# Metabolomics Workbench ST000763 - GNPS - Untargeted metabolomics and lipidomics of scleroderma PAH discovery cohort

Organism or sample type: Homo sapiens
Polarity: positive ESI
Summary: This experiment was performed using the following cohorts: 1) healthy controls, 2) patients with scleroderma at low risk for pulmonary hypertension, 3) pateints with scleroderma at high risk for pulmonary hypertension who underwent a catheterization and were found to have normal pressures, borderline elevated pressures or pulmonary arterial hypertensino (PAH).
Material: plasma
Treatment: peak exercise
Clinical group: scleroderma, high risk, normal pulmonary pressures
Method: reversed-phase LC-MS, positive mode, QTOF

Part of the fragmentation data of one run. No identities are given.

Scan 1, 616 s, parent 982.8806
intense: 102.1287, 982.8734
faint: 60.0839, 88.1140, 100.1126, 599.5020, 601.5165, 965.7505

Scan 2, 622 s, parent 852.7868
intense: 578.5097, 852.7794
moderate: 552.5074, 553.5075, 554.5167, 555.5181, 577.5126, 579.5195
faint: 211.9715, 551.4853, 551.5045, 555.5582, 576.4931, 576.5210, 577.4816, 577.6652, 580.5304, 581.5320, 607.5410, 801.6260, 817.6716, 817.7474, 835.7515, 835.8141

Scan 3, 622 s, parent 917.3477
intense: 612.8835, 613.8904, 917.3430
moderate: 611.8796, 614.8958
faint: 610.9341, 914.4136

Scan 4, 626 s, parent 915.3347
intense: 610.8723, 611.8787, 612.8846, 915.3314
moderate: 613.8916
faint: 593.5385, 601.5174, 609.8663, 614.8954, 896.8688

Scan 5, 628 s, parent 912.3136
intense: 591.5339, 625.5190, 894.8591, 912.3136
moderate: 203.1807, 264.2679, 269.2250, 287.2345, 599.4999, 607.8566, 608.8605, 609.8632, 610.8682, 611.5004, 611.8740, 613.5170, 614.6201, 615.5328, 627.5278, 630.6172, 632.6301, 895.7733
faint: 327.2860, 339.2874, 565.5124, 589.5237, 605.5471, 612.8778, 628.5959, 639.5185, 877.7662

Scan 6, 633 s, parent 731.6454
intense: 59.0620, 184.0760, 731.6467
faint: 410.3865

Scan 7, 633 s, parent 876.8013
intense: 577.5154, 603.5306, 859.7726, 876.7972
moderate: 265.2519, 575.5020, 578.5249, 578.9065, 579.0905, 579.5244, 605.5175, 874.0016
faint: 121.1015, 135.1165, 239.2370, 247.2417, 313.2740, 339.2896, 575.6767, 579.2747, 579.4557, 579.6584, 601.6102, 604.5622, 604.9517, 605.1386, 841.7593

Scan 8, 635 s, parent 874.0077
intense: 574.4951, 575.5012, 576.5054, 576.6083, 599.5066, 600.5066, 856.7490, 856.8450
moderate: 265.2761, 369.3494, 573.4905, 574.6001, 577.5295, 578.5135, 594.6384, 600.5952, 601.5065, 602.5270
faint: 252.2646, 263.2332, 313.2769, 551.4944, 552.4975, 578.5306, 578.5408, 601.5190, 616.6335, 617.6402, 786.6206, 855.8691, 856.7930

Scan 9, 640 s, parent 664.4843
intense: 369.3538
moderate: 243.2161, 259.2405, 367.3366, 496.2701, 552.3430, 608.3988, 629.5374, 647.4100, 647.5204, 647.5571
faint: 102.1313, 124.9771, 147.1161, 149.1349, 161.1330, 175.1568, 215.1803, 217.1865, 311.2806, 377.2682, 495.2711, 551.3135, 563.4106, 577.4216, 608.4142, 629.5047, 647.4460

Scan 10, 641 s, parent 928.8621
intense: 603.5346, 605.5502, 627.5344, 629.5500, 631.5656, 655.5659, 911.8055
moderate: 289.2528, 339.2903, 341.3063, 577.5207, 579.5337, 599.5032, 601.5192, 633.5807, 893.7940, 910.8934
faint: 271.2424, 315.2681, 925.8623

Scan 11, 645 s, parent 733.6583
intense: 59.0636, 88.1139, 184.0725, 697.5880, 733.6637
moderate: 369.3441, 548.3123

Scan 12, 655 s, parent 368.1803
intense: 88.1136, 147.1128, 149.1364, 215.1800, 281.1016
moderate: 104.9952, 175.1490, 186.9958, 202.0491
